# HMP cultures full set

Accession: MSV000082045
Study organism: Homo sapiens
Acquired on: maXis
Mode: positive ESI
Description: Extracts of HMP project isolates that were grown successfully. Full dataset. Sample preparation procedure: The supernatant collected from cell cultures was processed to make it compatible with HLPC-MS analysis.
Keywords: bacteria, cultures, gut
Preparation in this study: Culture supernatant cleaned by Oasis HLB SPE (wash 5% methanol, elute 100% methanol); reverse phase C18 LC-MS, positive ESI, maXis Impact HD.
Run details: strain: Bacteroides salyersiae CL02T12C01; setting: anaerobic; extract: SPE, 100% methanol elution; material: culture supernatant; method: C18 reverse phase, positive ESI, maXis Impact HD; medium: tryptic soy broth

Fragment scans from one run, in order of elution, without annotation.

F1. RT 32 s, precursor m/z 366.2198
83.0612:3 86.0985:3 95.0610:3 110.0727:57 111.0740:3 116.0718:4 136.0781:3 138.0681:5 178.1368:31 179.1401:3 203.1059:10 206.1326:3 223.1593:73 224.1630:6 229.1590:7 251.1546:100 252.1568:11 366.2193:24

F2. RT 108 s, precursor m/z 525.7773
110.0704:21 116.0700:46 120.0799:35 155.0906:15 203.1031:10 207.1181:10 213.1229:100 214.1232:15 235.1170:11 263.1387:94 264.1414:17 266.1224:14 363.1773:15 405.7225:13 406.2270:10 419.7198:24 420.2187:9 525.7723:12

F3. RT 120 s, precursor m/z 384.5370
84.0430:29 86.0960:35 101.0694:37 110.0710:100 155.0914:41 207.1219:20 209.0994:12 217.1174:56 249.0970:14 259.1350:17 266.1251:43 286.1764:21 296.1617:25 314.1682:13 315.1517:47 363.1779:89 363.6795:21 364.1807:15

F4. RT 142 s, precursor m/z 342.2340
84.0433:2 84.0800:5 86.0949:81 87.0991:4 110.0692:4 116.0687:100 117.0707:4 120.0779:3 129.0993:5 156.0744:2 183.1470:2 199.1772:88 200.1798:10 227.1728:50 228.1737:4 229.1511:20 230.1136:4 230.1547:2

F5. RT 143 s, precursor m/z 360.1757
86.0920:3 104.0474:17 116.0647:18 120.0746:22 181.0881:3 201.0957:11 213.1131:39 214.1161:4 217.1229:55 218.1264:5 219.1382:4 229.0898:12 229.1437:100 230.1462:10 245.1166:44 246.1194:6 263.1265:10 360.1766:45

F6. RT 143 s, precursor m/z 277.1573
84.0397:36 84.0764:16 86.0920:100 115.0795:6 120.0752:7 129.0956:8 130.0431:39 147.0684:15 169.1259:18 183.1409:24 190.1288:7 197.1173:11 197.1541:6 211.1340:63 212.1375:6 227.0928:17 244.1172:42 245.1186:5

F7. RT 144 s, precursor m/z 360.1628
86.0885:3 104.0437:15 116.0603:25 120.0703:33 201.0890:11 213.1053:68 214.1084:6 217.1155:80 218.1186:9 219.1298:6 229.0816:11 229.1353:100 230.1383:10 245.1077:66 246.1106:9 247.1200:3 263.1170:14 360.1635:51

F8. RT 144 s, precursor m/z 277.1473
84.0370:38 84.0736:14 86.0885:100 98.0503:7 115.0772:7 120.0700:12 129.0903:7 130.0380:26 147.0635:17 166.0737:9 169.1187:16 183.1337:16 197.1082:10 211.1252:52 212.1273:8 227.0813:17 244.1086:36 264.1869:7

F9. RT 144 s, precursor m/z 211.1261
86.0886:12 98.0513:5 114.0807:3 127.0732:1 137.0596:1 138.1156:4 153.0527:1 154.0602:11 155.0652:1 155.1411:3 156.1429:1 183.1335:9 184.1367:1 194.1014:1 211.1261:100

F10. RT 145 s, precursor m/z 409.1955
83.0499:20 86.0863:9 112.0976:4 139.1056:69 140.1105:8 141.1215:4 153.0834:16 167.0979:44 168.1009:5 169.1129:10 181.0767:4 195.0893:100 196.0912:8 197.1054:15 199.1552:4 215.1131:54 216.1163:5 298.1402:23

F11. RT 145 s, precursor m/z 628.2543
86.0855:4 101.0585:5 120.0660:10 127.0709:8 141.0845:4 155.0623:14 159.0570:3 186.1010:10 187.0484:4 197.1036:4 214.0935:4 243.1043:5 245.0845:8 284.0894:14 389.1695:6 415.1690:100 416.1715:22 628.2538:9

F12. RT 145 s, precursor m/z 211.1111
86.0827:14 98.0444:4 114.0733:2 127.0658:1 138.1061:4 139.1108:1 154.0500:6 155.0534:1 155.1301:2 183.1207:9 184.1237:1 194.0868:1 211.1111:100

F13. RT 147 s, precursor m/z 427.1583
83.0415:12 86.0769:17 116.0439:12 120.0535:13 128.0777:28 139.0908:49 155.0458:14 167.0801:36 185.0882:14 195.0682:100 196.0710:10 213.0753:18 215.0896:89 216.0924:12 229.1036:15 272.0985:24 409.1515:12 427.1597:12

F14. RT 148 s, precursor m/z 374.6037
84.0613:27 86.0766:100 102.0308:15 116.0438:95 120.0534:86 147.0790:16 167.0418:61 185.0498:42 215.0889:29 217.0837:28 233.0425:53 233.1113:82 242.0938:18 243.0792:42 244.1098:93 261.1015:35 263.0798:25 315.0977:28

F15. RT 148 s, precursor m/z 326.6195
84.0224:7 86.0734:42 87.0761:2 130.0157:15 147.0377:24 169.0888:27 185.1163:43 186.1198:6 191.0965:5 197.0766:18 198.0756:3 211.0874:3 213.1031:19 227.0432:16 244.0654:100 245.0676:11 310.1311:18 311.1349:3

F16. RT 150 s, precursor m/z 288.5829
83.0315:3 86.0675:27 93.0141:2 95.0289:4 110.0344:100 111.0362:6 116.0317:71 117.0353:5 138.0210:4 161.0549:3 178.0744:27 179.0799:2 183.0875:4 206.0588:3 223.0806:38 224.0845:6 251.0660:44 252.0700:6

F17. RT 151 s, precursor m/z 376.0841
84.0491:8 86.0644:43 116.0274:95 117.0301:4 120.0365:100 121.0389:7 129.0537:2 156.0234:3 215.0622:3 229.0709:3 233.0796:80 234.0805:8 243.0439:5 261.0630:34 262.0656:3 263.0409:11 315.0536:7 316.0536:2

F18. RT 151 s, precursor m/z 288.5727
83.0304:3 86.0636:31 110.0299:100 111.0322:6 116.0276:83 117.0301:6 128.0603:6 138.0160:4 155.0359:3 161.0519:6 178.0691:18 183.0810:5 206.0596:2 223.0739:40 224.0746:4 229.0736:2 251.0570:53 252.0600:6

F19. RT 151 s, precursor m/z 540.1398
86.0645:20 98.0231:11 126.0083:11 183.0815:50 184.0836:6 195.0396:5 211.0665:67 212.0682:9 213.0444:5 229.0695:4 233.0643:7 308.0836:9 312.0749:5 330.0802:23 421.1258:11 427.0978:100 428.1003:23 540.1390:79

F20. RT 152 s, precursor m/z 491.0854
116.0239:4 120.0324:16 136.0202:26 154.0113:3 199.0277:6 213.0369:22 217.0460:8 227.0121:5 229.0300:10 229.0621:100 230.0635:12 235.0493:10 245.0293:31 246.0326:5 263.0332:8 344.0425:21 345.0473:3 374.0219:5

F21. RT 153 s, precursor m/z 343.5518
86.0583:15 112.0376:22 120.0270:11 127.0306:11 142.0351:31 155.0140:12 156.0252:14 157.0386:9 169.0336:27 183.0686:8 185.0828:11 186.0534:19 197.0173:11 213.0652:7 214.0361:43 217.0374:8 229.0535:100 311.0463:10

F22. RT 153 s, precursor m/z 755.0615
86.0583:11 167.0083:10 184.0267:9 194.9896:6 212.0099:39 229.0539:55 230.0581:6 244.0209:8 309.0094:9 427.0674:6 440.0564:100 441.0592:23 527.0135:22 528.0165:6 738.0457:7 752.9924:10 753.1163:6 755.0610:54

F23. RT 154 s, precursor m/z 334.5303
86.0565:52 87.9985:8 120.0248:32 125.0119:11 141.0374:8 156.0292:16 167.0052:21 177.0203:8 183.0647:8 184.0224:19 194.9857:9 201.0306:100 202.0324:10 212.0048:62 229.0125:9 229.0491:54 309.0070:9 326.0204:10

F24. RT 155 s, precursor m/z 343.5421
84.0406:9 86.0563:50 112.0331:15 116.0163:25 118.0319:12 127.0266:19 132.0396:34 142.0293:18 156.0210:13 169.0279:18 183.0266:44 183.0613:11 185.0796:24 186.0476:10 197.0740:11 214.0318:20 229.0467:100 230.0513:9

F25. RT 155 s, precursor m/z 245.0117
91.0098:1 98.0129:12 99.0148:1 103.0050:2 120.0234:58 121.0257:5 125.0102:1 126.0188:1 130.9879:1 137.0057:1 148.0051:1 152.9922:5 154.0000:37 155.0037:3 172.0303:5 217.0303:9 218.0333:1 245.0115:100

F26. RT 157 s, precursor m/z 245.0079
86.0532:1 98.0113:7 103.0037:1 120.0215:43 121.0237:4 126.0146:1 130.9844:1 152.9909:2 153.9978:18 154.9992:2 172.0289:2 200.0089:1 217.0268:7 218.0308:1 245.0078:100

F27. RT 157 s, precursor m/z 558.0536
98.0115:2 120.0207:1 125.9931:2 171.0647:4 195.0168:2 199.0466:3 213.0182:1 263.0099:26 264.0112:4 296.0513:2 326.0464:1 327.0482:2 360.0148:100 361.0173:22 362.0192:2

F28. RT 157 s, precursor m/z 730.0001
120.0219:8 129.0390:4 147.0395:6 155.0054:5 166.9989:8 183.0586:6 217.0267:13 229.0422:18 244.0458:20 245.0084:4 341.0139:4 376.0388:22 377.0392:6 427.0458:7 484.0350:5 618.9697:8 728.0405:13 730.0004:100

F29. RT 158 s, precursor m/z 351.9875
85.0228:2 118.9760:4 135.9943:100 136.9960:6 216.9999:22 218.0021:2 351.9877:10

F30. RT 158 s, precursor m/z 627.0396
120.0211:8 127.0235:16 155.0044:27 156.0063:3 183.0587:3 217.0260:17 218.0274:3 229.0412:53 230.0442:7 245.0070:10 286.0345:18 287.0375:3 383.0393:100 384.0417:20 399.0044:6 530.0356:7 531.0355:2 627.0394:90

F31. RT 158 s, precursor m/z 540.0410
86.0533:42 120.0060:26 173.0431:46 183.0591:24 200.0397:16 201.0234:17 211.0401:20 215.0316:35 226.0070:44 229.0414:31 324.0174:16 326.0460:73 330.0367:16 339.9938:42 427.0438:100 428.0450:16 431.0307:24 453.0228:33

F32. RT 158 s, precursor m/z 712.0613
135.9945:5 141.0328:5 152.0063:5 153.0255:6 179.9868:3 181.0077:4 183.0332:5 213.0187:3 217.0247:4 223.0087:9 229.0415:13 292.0328:3 320.0143:5 326.0468:4 351.9894:4 439.0286:6 599.0301:4 712.0610:100

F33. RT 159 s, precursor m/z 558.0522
98.0111:1 125.9920:1 166.0045:1 171.0648:3 195.0166:2 199.0455:3 229.0409:2 263.0090:23 264.0118:3 296.0503:2 326.0457:2 327.0476:4 328.0513:2 360.0136:100 361.0162:22 362.0181:2

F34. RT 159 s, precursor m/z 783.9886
120.0218:20 150.0170:17 180.0132:30 216.0163:66 217.0258:71 234.0178:20 245.0066:40 263.0081:21 312.9999:27 342.9950:41 360.0135:100 361.0094:25 370.9752:38 699.9865:45 700.9900:19 729.9833:77 730.9877:32 765.9908:19

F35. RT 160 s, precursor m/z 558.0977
86.0615:2 98.0186:2 120.0308:3 126.0031:2 166.0184:1 171.0786:3 195.0312:2 199.0621:3 213.0358:3 229.0615:4 263.0307:29 264.0330:4 296.0735:2 326.0725:3 327.0737:3 360.0437:100 361.0451:22 362.0494:3

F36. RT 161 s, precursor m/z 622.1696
116.0412:14 120.0509:15 136.0416:32 155.0431:5 217.0797:44 218.0825:6 229.0985:12 235.0859:14 245.0678:55 246.0709:7 263.0741:23 360.1026:100 361.1056:21 383.1349:12 479.1471:5 507.1345:10 523.1255:7 622.1696:7

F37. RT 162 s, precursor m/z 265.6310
82.0583:8 86.0882:54 115.0750:19 120.0706:35 123.0360:8 125.0534:9 127.0760:100 132.1015:9 137.0129:8 138.0711:13 147.0312:8 150.1033:8 155.0676:93 207.0065:9 229.1357:14 245.1041:10 256.1170:8 264.1219:8

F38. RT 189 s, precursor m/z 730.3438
165.0672:10 180.1017:51 182.1176:14 209.1283:19 229.1531:9 244.0982:16 315.1725:42 316.1733:9 343.1649:100 344.1660:19 371.1606:34 372.1671:12 468.2124:52 469.2153:14 587.2817:10 615.2792:62 616.2824:24 730.3469:38

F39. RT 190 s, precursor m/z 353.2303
118.0670:2 119.0364:2 123.1183:2 125.0776:2 129.0936:2 132.0969:2 139.0878:3 154.1560:2 172.0715:2 181.0800:4 264.1517:2 281.1600:2 311.6746:2 326.1721:2 331.1359:2 335.2094:1 351.2116:17 353.2296:100

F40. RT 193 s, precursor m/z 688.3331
229.1570:25 244.1283:16 249.1588:27 251.1025:22 255.1500:6 263.1021:10 319.1666:6 326.2087:67 327.2139:11 336.1897:13 364.1864:10 402.2025:10 440.2512:18 441.2523:7 444.2076:11 541.2635:27 542.2638:9 688.3297:100

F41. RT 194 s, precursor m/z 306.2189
84.0760:8 109.0742:11 119.0453:7 123.0436:9 136.0746:50 137.0698:41 162.0977:7 165.0549:14 165.1377:39 182.0818:46 188.0678:7 189.0739:23 205.0915:10 229.1129:6 274.1161:9 278.2222:15 284.1051:7 306.2181:100

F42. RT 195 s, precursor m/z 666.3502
86.0963:14 180.1004:67 184.0751:12 213.1219:26 223.1775:13 228.0989:20 229.1550:41 251.1760:38 252.1808:21 279.1688:100 280.1713:30 307.1649:40 308.1628:13 326.2099:59 360.1968:19 438.1578:14 664.3346:53 666.3580:22

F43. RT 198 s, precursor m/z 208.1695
84.9583:8 86.0961:8 93.0358:9 107.0785:7 109.0518:10 110.0621:7 111.0590:8 114.0892:11 125.1163:7 133.0667:8 151.0884:8 161.0590:12 167.0621:11 173.0443:7 185.0501:7 189.0432:10 195.0140:7 208.1673:100

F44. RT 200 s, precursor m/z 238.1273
88.0379:11 89.0630:8 108.0451:9 109.0633:8 126.1272:8 128.0571:14 137.0939:8 154.0638:11 172.0837:7 175.0164:8 177.0709:14 185.0812:11 194.0657:9 195.1158:9 218.1088:9 220.1134:9 233.1002:10 238.1259:100

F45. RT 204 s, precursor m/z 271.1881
81.0564:6 85.1105:7 88.0770:20 95.0816:7 106.0810:14 109.0631:8 115.0518:7 143.0726:8 149.0928:6 157.1112:8 193.1655:13 195.1395:26 228.2380:6 244.1231:13 251.1301:6 255.1632:9 256.2584:34 271.1866:100

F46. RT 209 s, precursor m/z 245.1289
81.0721:9 83.0851:7 83.9767:7 84.9522:8 116.0686:8 118.0831:19 120.0825:11 154.0703:8 166.0878:8 185.0997:8 196.0920:9 206.0724:9 213.1486:8 223.1201:11 224.1320:11 225.0144:8 229.7382:9 245.1304:100

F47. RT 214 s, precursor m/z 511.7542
161.1325:6 166.9946:5 170.9966:6 201.0040:8 219.0132:5 271.0615:10 279.0395:7 280.0379:5 280.0634:9 463.2971:9 481.0853:17 491.2386:19 491.7477:8 500.2454:100 500.7450:69 501.2477:17 501.7518:8 503.3589:5

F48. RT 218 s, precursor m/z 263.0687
84.9602:6 98.0628:13 111.0740:6 113.0595:7 116.0729:21 120.0813:35 130.0676:5 136.0788:6 153.0730:9 154.9418:6 185.9517:11 207.1107:6 209.0606:12 216.0269:7 229.0374:7 251.1088:7 261.1517:6 263.0703:100

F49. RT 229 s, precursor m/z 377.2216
86.0933:11 101.0679:10 121.0744:10 123.1609:11 132.1011:10 163.0723:11 172.1167:14 182.0789:9 182.9939:8 190.8785:10 207.0567:10 211.0628:8 233.1238:8 279.0785:9 281.0441:12 313.1125:16 331.1153:20 377.2199:100

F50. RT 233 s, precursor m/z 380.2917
83.0597:20 99.0469:17 110.0700:100 112.0782:10 130.0571:8 156.0741:73 164.0683:10 164.0916:8 171.1161:8 208.1049:11 223.1499:11 228.1039:12 252.8809:8 308.0085:8 318.0634:11 320.2660:8 334.2801:13 378.3318:10

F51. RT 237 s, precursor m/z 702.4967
95.0841:3 97.1017:1 109.1033:1 119.0858:4 124.9892:1 226.2579:1 240.2693:3 252.2727:4 270.2811:32 271.2827:7 288.2911:100 289.2939:15 290.2975:3 415.2115:3 437.1938:2

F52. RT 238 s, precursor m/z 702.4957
95.0861:2 119.0852:4 124.9947:1 135.0825:2 226.2544:1 240.2678:6 241.2737:1 252.2759:2 270.2798:28 271.2869:5 288.2901:100 289.2939:16 290.2941:2 415.2188:1 437.1864:2 438.1935:1 489.1356:1

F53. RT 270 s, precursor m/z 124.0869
79.0550:23 84.9588:31 99.9518:6 108.9525:6 113.9613:14 124.0883:100

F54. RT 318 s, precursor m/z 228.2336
102.0770:6 109.1053:9 116.1144:7 117.9597:7 124.1248:6 125.0708:17 149.1330:8 153.1088:9 169.0984:6 179.9940:6 181.0944:31 182.1003:9 186.9874:8 188.9594:7 201.1029:6 203.0027:6 203.9151:8 228.2340:100

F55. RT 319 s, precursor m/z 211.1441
86.0946:13 97.0651:3 98.0580:11 99.0607:2 99.9865:2 106.0732:2 111.0906:3 125.9882:7 131.0067:2 140.1361:4 156.0992:2 169.0807:3 183.1468:6 184.1617:4 187.0207:4 194.0258:4 196.1101:3 211.1460:100

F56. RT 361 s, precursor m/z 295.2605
95.0799:14 100.0748:16 109.1018:12 111.1171:14 119.9527:6 133.0992:11 156.8907:14 198.1312:15 212.9844:9 239.1040:13 255.0449:6 255.2659:9 263.1674:19 295.2615:100

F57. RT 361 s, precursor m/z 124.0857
80.0488:12 83.0593:15 106.0740:14 116.9662:8 124.0848:100

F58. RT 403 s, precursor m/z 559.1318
82.9445:4 115.9612:6 117.9599:4 132.9973:4 142.9017:5 168.1534:4 192.9989:6 197.0703:4 263.1413:6 285.0636:4 301.2088:4 302.2139:4 355.0944:4 357.0694:4 358.0727:5 364.0152:5 555.3326:7 559.1279:100

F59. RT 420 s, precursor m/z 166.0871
103.0521:13 105.0449:7 113.0708:5 120.0830:100 121.0776:6 123.0962:7 124.0850:7 125.9781:4 126.0688:5 131.0490:3 152.0575:7 166.0893:52

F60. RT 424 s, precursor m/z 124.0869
101.9482:6 124.0875:100

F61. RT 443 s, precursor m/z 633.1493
166.0815:2 207.0324:4 225.0434:4 227.0395:5 250.9145:2 299.0623:4 300.0585:3 355.0702:5 357.0728:3 358.0509:2 371.0812:3 373.1029:5 431.0860:3 444.0303:2 447.1198:3 451.7367:2 569.3224:4 633.1473:100

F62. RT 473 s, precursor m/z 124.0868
83.0610:3 124.0876:100

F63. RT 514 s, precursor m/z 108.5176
99.5135:100

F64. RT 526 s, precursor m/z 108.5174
82.0672:100 97.0045:83

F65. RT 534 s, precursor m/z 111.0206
78.9993:13 83.9973:12 84.0816:12 88.0041:100 89.0014:24 91.0058:10 97.0083:45 98.0044:22 105.9920:13 106.0156:29 107.0135:9 111.0205:14

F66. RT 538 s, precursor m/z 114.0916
90.0032:12 114.0920:100

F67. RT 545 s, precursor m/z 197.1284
86.0997:9 97.0979:4 98.0588:11 100.0754:24 124.1172:6 137.1033:8 147.1078:9 151.0859:7 168.1140:7 169.1224:6 182.0835:6 184.0923:8 197.1299:100

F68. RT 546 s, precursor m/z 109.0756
88.0043:44 109.0765:100

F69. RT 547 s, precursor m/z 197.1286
80.9497:9 83.0848:11 103.0524:12 104.0458:8 112.0478:11 124.1109:15 137.0703:11 138.0776:8 151.1241:12 154.0143:14 154.0636:18 154.9667:10 168.1383:8 169.1347:10 181.0696:10 181.0926:9 182.1031:9 197.1301:100

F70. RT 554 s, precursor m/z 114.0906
90.0009:12 92.9489:7 99.0062:10 100.9407:9 114.0896:100

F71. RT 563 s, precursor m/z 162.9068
83.0595:67 120.0785:51 121.0804:100 123.0813:67 147.0896:36 148.0766:60

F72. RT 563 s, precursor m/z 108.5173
87.9934:100

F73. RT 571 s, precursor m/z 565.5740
95.0843:3 163.0750:3 166.0885:3 215.1782:3 267.1219:3 281.3004:11 282.2854:100 283.2906:20 299.3086:46 300.3107:9 309.3277:4 310.3159:91 310.3616:4 311.3193:18 312.3228:4 327.3312:13 377.2334:4 565.5722:44

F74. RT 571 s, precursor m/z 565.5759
111.1175:2 123.0447:2 190.9017:3 281.2981:24 282.2838:70 283.2879:22 299.3116:50 300.3122:15 309.3321:20 310.3174:100 311.3186:18 327.3430:50 328.3458:11 329.3498:2 547.5677:2 563.3398:3 563.3852:2 565.5724:67
